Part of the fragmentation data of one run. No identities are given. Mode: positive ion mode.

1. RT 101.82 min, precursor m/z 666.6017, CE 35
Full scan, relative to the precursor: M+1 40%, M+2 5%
- Abundant (>33%): 648.599
- Less abundant (8-33%): 595.243, 596.392, 582.149, 554.502, 606.474, 630.492, 478.520, 625.791, 578.196, 582.788, 649.501, 581.347, 492.705, 507.969, 620.465, 622.253, 637.713, 610.289, 617.663, 634.483, 580.199, 631.569
- Low abundance (<8%): 621.561, 545.961, 465.338, 439.517, 524.349

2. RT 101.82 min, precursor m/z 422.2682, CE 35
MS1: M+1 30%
- Abundant (>33%): 274.249, 366.260
- Less abundant (8-33%): 309.234, 275.302, 337.255, 298.164, 367.355, 338.193, 286.133
- Low abundance (<8%): 310.293, 300.250, 354.269, 260.207, 352.352

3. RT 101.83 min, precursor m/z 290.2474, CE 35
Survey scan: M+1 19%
- Abundant (>33%): 111.940
- Less abundant (8-33%): 177.100, 140.099, 205.088
- Low abundance (<8%): 187.084, 120.973

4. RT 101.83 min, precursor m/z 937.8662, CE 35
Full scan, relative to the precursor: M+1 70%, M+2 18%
- Abundant (>33%): 417.301, 919.396, 625.358, 627.525, 431.195, 852.237
- Less abundant (8-33%): 685.716, 891.533, 515.256, 435.299, 495.698, 732.597, 855.451, 733.457, 653.582, 856.230, 743.553, 557.239, 428.943, 818.691, 552.172, 685.054, 727.714, 522.417, 895.535, 770.488, 905.692, 845.344

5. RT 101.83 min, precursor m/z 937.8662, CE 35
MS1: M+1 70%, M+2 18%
- Abundant (>33%): 417.179, 431.136, 625.407
- Less abundant (8-33%): 626.581, 920.535, 418.187, 373.299, 680.055, 685.323, 853.618, 720.058, 434.974, 643.194, 432.191, 433.321, 686.427
- Low abundance (<8%): 347.274, 864.128, 390.930, 838.448, 921.613, 666.232, 449.229, 834.508

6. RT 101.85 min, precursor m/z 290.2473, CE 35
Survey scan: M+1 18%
- Abundant (>33%): 111.977
- Less abundant (8-33%): 177.064, 140.002, 86.098, 205.226, 120.961
- Low abundance (<8%): 135.083, 187.186

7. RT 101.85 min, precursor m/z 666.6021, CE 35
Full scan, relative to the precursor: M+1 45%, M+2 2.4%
- Abundant (>33%): 648.523, 649.319, 620.684, 647.806
- Less abundant (8-33%): 582.540, 554.409, 448.737, 635.239, 578.536, 471.732, 595.497, 349.416, 580.248, 596.363, 553.794, 311.234, 634.432, 638.719, 567.477, 650.031, 322.957, 630.647, 652.513, 544.367, 617.545, 623.329, 592.212, 619.736

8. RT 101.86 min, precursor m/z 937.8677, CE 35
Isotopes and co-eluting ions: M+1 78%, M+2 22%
- Abundant (>33%): 417.221, 625.471, 431.198, 685.829, 719.790
- Less abundant (8-33%): 373.102, 685.177, 680.722, 919.442, 720.794, 643.179, 824.744, 901.305, 664.123, 802.635, 626.580, 669.423, 852.606, 372.086, 748.073, 683.462, 589.528, 705.654, 868.410, 829.643, 666.039, 435.344, 375.149

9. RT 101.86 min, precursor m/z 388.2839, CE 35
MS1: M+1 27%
- Abundant (>33%): 266.230, 315.258, 358.405, 371.212
- Less abundant (8-33%): 305.153, 177.165, 135.027, 370.296, 374.380, 339.357, 341.296, 212.159, 353.160, 261.162, 329.261, 369.312, 267.163, 132.864, 187.130
- Low abundance (<8%): 182.933, 359.245, 297.057, 356.263, 279.320, 253.318, 346.283, 284.127, 328.370

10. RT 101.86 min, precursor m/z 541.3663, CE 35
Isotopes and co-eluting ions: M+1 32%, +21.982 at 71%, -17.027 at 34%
- Abundant (>33%): 411.392, 523.458
- Less abundant (8-33%): 524.262, 509.369, 522.613, 505.287, 510.337, 439.345
- Low abundance (<8%): 425.481, 389.198, 369.277, 232.295, 466.407

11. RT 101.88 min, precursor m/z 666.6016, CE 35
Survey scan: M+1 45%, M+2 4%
- Abundant (>33%): 648.475, 582.346
- Less abundant (8-33%): 554.162, 616.773, 596.278, 625.612, 649.375, 635.669, 568.406, 518.842, 448.307, 603.596, 630.714, 612.942, 581.182, 595.335, 505.007, 592.568, 465.472
- Low abundance (<8%): 496.281, 638.717, 483.314, 577.397, 457.470, 620.316, 380.404, 408.421, 606.052

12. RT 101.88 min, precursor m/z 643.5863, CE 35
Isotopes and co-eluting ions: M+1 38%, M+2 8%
- Abundant (>33%): 625.587
- Less abundant (8-33%): 626.435, 463.273, 372.076, 615.502, 373.277
- Low abundance (<8%): 597.734, 572.901, 623.551, 383.450, 558.299, 594.407, 598.380, 612.247, 584.141, 263.242, 371.383, 441.378, 495.426, 381.259, 287.992, 530.174, 362.289, 485.571

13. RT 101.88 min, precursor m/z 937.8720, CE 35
- Abundant (>33%): 625.633, 417.194
- Less abundant (8-33%): 679.646, 373.028, 787.616, 445.318, 431.107, 683.681, 852.517, 516.374, 371.384
- Low abundance (<8%): 433.233, 391.079, 685.637, 863.851, 607.607, 901.509

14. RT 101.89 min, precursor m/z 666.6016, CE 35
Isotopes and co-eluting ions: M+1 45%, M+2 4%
- Abundant (>33%): 649.507, 382.419, 582.212, 554.390, 596.354
- Less abundant (8-33%): 568.298, 286.197, 583.031, 625.594, 389.456, 469.375, 607.410, 597.618, 648.664, 593.623, 285.157, 283.308, 496.355, 621.362, 282.032, 413.321, 623.559, 499.146, 399.176, 405.877
- Low abundance (<8%): 485.282, 543.715, 513.832

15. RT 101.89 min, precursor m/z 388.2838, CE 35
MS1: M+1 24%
- Abundant (>33%): 315.314, 371.292, 358.324, 305.331, 134.927, 370.207
- Less abundant (8-33%): 339.139, 360.200, 212.847, 353.047, 356.335, 357.207, 122.975, 191.060, 169.200
- Low abundance (<8%): 149.078, 321.295, 276.920, 360.831, 248.291, 278.272, 327.280, 282.262, 294.356

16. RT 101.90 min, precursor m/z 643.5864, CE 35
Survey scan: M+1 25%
- Abundant (>33%): 625.538
- Less abundant (8-33%): 463.341, 626.566, 558.237
- Low abundance (<8%): 295.260, 373.325, 623.583, 597.880

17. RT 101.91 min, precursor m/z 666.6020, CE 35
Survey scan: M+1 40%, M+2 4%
- Abundant (>33%): 582.274, 554.565, 649.493, 623.587, 312.957, 631.552, 596.318
- Less abundant (8-33%): 650.386, 567.384, 568.495, 382.378, 553.794, 626.765, 578.611, 555.481, 443.407, 180.156, 609.552, 485.097, 508.512, 639.308, 326.226, 434.388, 298.280, 584.681, 474.447, 373.301, 532.248

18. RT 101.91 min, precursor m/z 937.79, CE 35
- Abundant (>33%): 625.480
- Less abundant (8-33%): 643.002, 417.340, 431.140, 863.935, 685.666, 919.041, 373.158, 679.874
- Low abundance (<8%): 449.246, 665.573, 429.324, 719.934, 879.502

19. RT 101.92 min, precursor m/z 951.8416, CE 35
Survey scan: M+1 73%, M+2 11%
- Abundant (>33%): 935.928
- Less abundant (8-33%): 933.639, 697.444, 701.481
- Low abundance (<8%): 639.574, 431.098, 934.531

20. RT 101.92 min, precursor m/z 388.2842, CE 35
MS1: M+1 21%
- Abundant (>33%): 315.199, 371.439, 370.306, 358.356, 134.962
- Less abundant (8-33%): 287.224, 235.050, 265.781, 356.166, 177.033, 357.216, 317.148, 296.004, 354.352, 297.230, 369.147, 191.865, 322.841, 155.939, 305.228, 127.995, 288.094, 136.983, 373.238
- Low abundance (<8%): 199.241, 360.444, 341.270, 338.366

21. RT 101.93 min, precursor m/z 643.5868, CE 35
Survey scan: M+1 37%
- Abundant (>33%): 625.499
- Less abundant (8-33%): 626.474, 463.312, 583.454, 491.265, 501.766
- Low abundance (<8%): 615.934, 439.172, 411.351

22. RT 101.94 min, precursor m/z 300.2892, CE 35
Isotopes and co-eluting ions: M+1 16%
- Abundant (>33%): 283.309

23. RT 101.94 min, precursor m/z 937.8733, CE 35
- Abundant (>33%): 625.493, 626.595
- Less abundant (8-33%): 417.078, 864.887, 431.360, 418.244, 373.330, 643.044, 643.925, 891.770, 666.511
- Low abundance (<8%): 432.315, 679.582, 450.021, 458.317, 876.783, 719.794, 685.775, 815.674

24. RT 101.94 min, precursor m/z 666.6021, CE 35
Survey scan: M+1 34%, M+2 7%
- Abundant (>33%): 582.214, 649.498, 596.439, 382.386, 554.368
- Less abundant (8-33%): 568.368, 389.196, 597.442, 286.078, 569.498, 552.333, 650.496, 648.659
- Low abundance (<8%): 510.947, 417.400, 583.271, 503.353, 542.421, 470.239, 406.403, 578.369, 636.616, 607.398, 633.625, 337.234, 623.522, 447.320, 507.194

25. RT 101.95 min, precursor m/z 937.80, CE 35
- Abundant (>33%): 625.584
- Less abundant (8-33%): 642.712, 373.259, 417.110, 864.115, 431.245, 918.966
- Low abundance (<8%): 719.735, 863.471, 679.786, 429.745

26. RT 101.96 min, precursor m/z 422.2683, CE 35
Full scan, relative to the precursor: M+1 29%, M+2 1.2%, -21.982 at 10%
- Abundant (>33%): 274.211, 366.314
- Less abundant (8-33%): 309.322, 337.177, 298.147, 352.241, 260.248
- Low abundance (<8%): 354.318, 312.249, 286.221, 187.169

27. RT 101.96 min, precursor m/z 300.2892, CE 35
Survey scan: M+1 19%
- Abundant (>33%): 283.211

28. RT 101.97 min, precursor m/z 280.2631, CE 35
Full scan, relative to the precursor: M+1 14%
- Abundant (>33%): 263.274, 245.238
- Less abundant (8-33%): 249.092, 207.100, 262.329
- Low abundance (<8%): 210.205, 132.985, 154.088, 94.985

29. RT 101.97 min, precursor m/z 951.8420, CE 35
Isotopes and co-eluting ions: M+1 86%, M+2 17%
- Abundant (>33%): 936.006
- Less abundant (8-33%): 431.140, 933.481, 701.428, 699.653, 697.657, 935.392
- Low abundance (<8%): 934.303, 639.848, 447.287

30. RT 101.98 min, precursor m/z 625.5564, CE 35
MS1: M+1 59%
- Abundant (>33%): 373.330, 551.552
- Less abundant (8-33%): 369.284, 391.044, 351.206, 568.829, 565.370, 569.525, 606.811, 607.559, 552.466, 414.343, 566.444, 311.162
- Low abundance (<8%): 608.293, 589.415, 596.587, 413.740, 540.299, 593.345, 388.960

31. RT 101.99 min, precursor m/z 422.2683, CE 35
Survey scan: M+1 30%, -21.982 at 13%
- Abundant (>33%): 274.235, 366.237
- Less abundant (8-33%): 309.326, 337.211, 298.207, 286.294
- Low abundance (<8%): 354.333, 352.283, 338.200, 319.303, 300.271

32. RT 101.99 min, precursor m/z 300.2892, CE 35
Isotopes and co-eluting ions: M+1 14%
- Abundant (>33%): 283.302
- Low abundance (<8%): 282.163

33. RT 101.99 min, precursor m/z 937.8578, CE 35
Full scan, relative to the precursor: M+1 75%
- Abundant (>33%): 625.483
- Less abundant (8-33%): 642.894, 373.223
- Low abundance (<8%): 665.809

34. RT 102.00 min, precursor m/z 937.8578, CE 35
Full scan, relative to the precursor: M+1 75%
- Abundant (>33%): 625.463, 626.474
- Less abundant (8-33%): 643.092, 417.187, 373.240, 644.174, 863.776, 864.836
- Low abundance (<8%): 431.243, 667.134, 666.083, 642.345

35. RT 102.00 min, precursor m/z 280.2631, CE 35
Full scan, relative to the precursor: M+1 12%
- Abundant (>33%): 262.961, 224.269, 245.152, 248.983, 207.145
- Less abundant (8-33%): 189.122, 95.061, 184.078, 179.145, 133.062, 122.970, 175.173, 154.065, 98.071
- Low abundance (<8%): 171.202, 196.179, 238.020, 119.007, 141.928, 162.895, 164.879, 168.131, 134.117, 252.220, 96.907, 196.868

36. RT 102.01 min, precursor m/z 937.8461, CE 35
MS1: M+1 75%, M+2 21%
- Abundant (>33%): 625.507
- Less abundant (8-33%): 642.999, 863.943
- Low abundance (<8%): 373.288, 417.240, 642.292

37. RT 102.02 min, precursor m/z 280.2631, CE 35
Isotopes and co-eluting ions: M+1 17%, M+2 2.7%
- Abundant (>33%): 263.296, 224.260, 207.196, 245.250, 249.083
- Less abundant (8-33%): 133.036, 94.981, 119.101, 182.068, 147.019, 196.207, 189.139, 137.094, 111.045, 123.099, 156.140
- Low abundance (<8%): 120.991, 109.028, 154.053, 97.858, 82.875, 92.922, 168.194, 104.894, 141.974, 80.985, 198.205, 140.091

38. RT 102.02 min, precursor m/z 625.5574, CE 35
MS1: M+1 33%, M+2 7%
- Abundant (>33%): 551.602, 373.248
- Less abundant (8-33%): 369.299, 569.239, 606.622, 565.388, 390.927, 552.502, 566.404, 351.294, 607.565, 311.219, 568.634
- Low abundance (<8%): 589.306, 593.424, 371.255, 414.149, 567.332, 608.500, 389.342, 540.281, 591.362

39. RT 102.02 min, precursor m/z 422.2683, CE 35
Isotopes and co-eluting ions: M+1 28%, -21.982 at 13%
- Abundant (>33%): 274.246, 366.269
- Less abundant (8-33%): 309.231, 337.278, 298.182, 286.193, 354.234
- Low abundance (<8%): 352.210, 338.276, 300.268, 403.366, 404.337, 201.063, 319.265

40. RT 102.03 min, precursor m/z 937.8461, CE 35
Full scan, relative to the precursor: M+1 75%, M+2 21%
- Abundant (>33%): 625.521, 626.562
- Less abundant (8-33%): 642.774, 644.089, 373.348, 865.014, 643.411
- Low abundance (<8%): 863.819, 417.211, 430.361

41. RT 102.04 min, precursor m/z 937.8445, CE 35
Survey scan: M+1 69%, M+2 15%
- Abundant (>33%): 625.477
- Less abundant (8-33%): 643.273
- Low abundance (<8%): 863.849, 373.239, 642.417, 665.835

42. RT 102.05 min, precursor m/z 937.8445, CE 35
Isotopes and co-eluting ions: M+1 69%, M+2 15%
- Abundant (>33%): 625.493, 626.632
- Less abundant (8-33%): 644.124, 865.003, 643.142, 374.048
- Low abundance (<8%): 417.224, 642.352, 863.978, 373.019

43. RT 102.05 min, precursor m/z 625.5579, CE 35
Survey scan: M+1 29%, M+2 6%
- Abundant (>33%): 551.524, 569.143, 565.434
- Less abundant (8-33%): 369.340, 373.232, 552.471, 351.323, 607.551, 566.542, 606.627
- Low abundance (<8%): 540.263, 593.764, 592.020, 391.071, 295.272, 311.267

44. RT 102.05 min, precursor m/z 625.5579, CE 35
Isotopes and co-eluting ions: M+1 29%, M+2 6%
- Abundant (>33%): 551.536, 369.304, 552.595, 569.048
- Less abundant (8-33%): 351.293, 370.337, 570.278, 553.333, 567.639, 577.501, 591.487, 311.279, 373.337, 608.898, 467.110, 559.539
- Low abundance (<8%): 566.297, 374.397, 590.613, 609.498, 352.299, 391.180, 541.479, 583.164, 392.238, 596.374, 607.926

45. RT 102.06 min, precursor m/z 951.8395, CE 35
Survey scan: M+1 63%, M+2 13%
- Abundant (>33%): 935.821
- Less abundant (8-33%): 430.994, 639.516, 715.728, 701.608, 933.818, 907.196, 627.755
- Low abundance (<8%): 932.974, 697.584, 508.581, 621.509, 673.386

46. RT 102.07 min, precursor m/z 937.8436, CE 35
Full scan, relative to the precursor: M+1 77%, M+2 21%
- Abundant (>33%): 625.571
- Less abundant (8-33%): 642.753, 863.907
- Low abundance (<8%): 643.525, 373.224

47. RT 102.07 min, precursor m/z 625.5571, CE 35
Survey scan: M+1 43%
- Abundant (>33%): 551.583, 552.622, 369.324, 569.032
- Less abundant (8-33%): 570.291, 566.591, 553.571, 370.421, 351.251, 559.246, 591.245, 312.248, 374.318, 311.249, 292.811
- Low abundance (<8%): 373.194, 554.482, 608.661, 356.204, 269.101, 335.329, 524.125

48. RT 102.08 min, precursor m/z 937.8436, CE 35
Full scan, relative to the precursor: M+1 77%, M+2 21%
- Abundant (>33%): 626.499, 627.492
- Less abundant (8-33%): 643.912, 625.427, 645.059, 865.882
- Low abundance (<8%): 864.749, 429.221, 642.596, 667.175, 447.260, 375.428, 431.107

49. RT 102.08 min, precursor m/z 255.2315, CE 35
- Abundant (>33%): 237.246
- Less abundant (8-33%): 219.278
- Low abundance (<8%): 171.123, 199.061, 185.092, 157.042

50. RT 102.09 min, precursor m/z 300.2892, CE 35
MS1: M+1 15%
- Abundant (>33%): 284.287

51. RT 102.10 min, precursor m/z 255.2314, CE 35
- Abundant (>33%): 237.218
- Less abundant (8-33%): 219.182
- Low abundance (<8%): 185.067, 171.064, 199.142, 157.119

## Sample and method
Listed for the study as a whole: food metagenome, blank sample
MS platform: LTQ-FT (Thermo Fisher Scientific)
This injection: food: Pork sausage Vienna; organism: food metagenome
Data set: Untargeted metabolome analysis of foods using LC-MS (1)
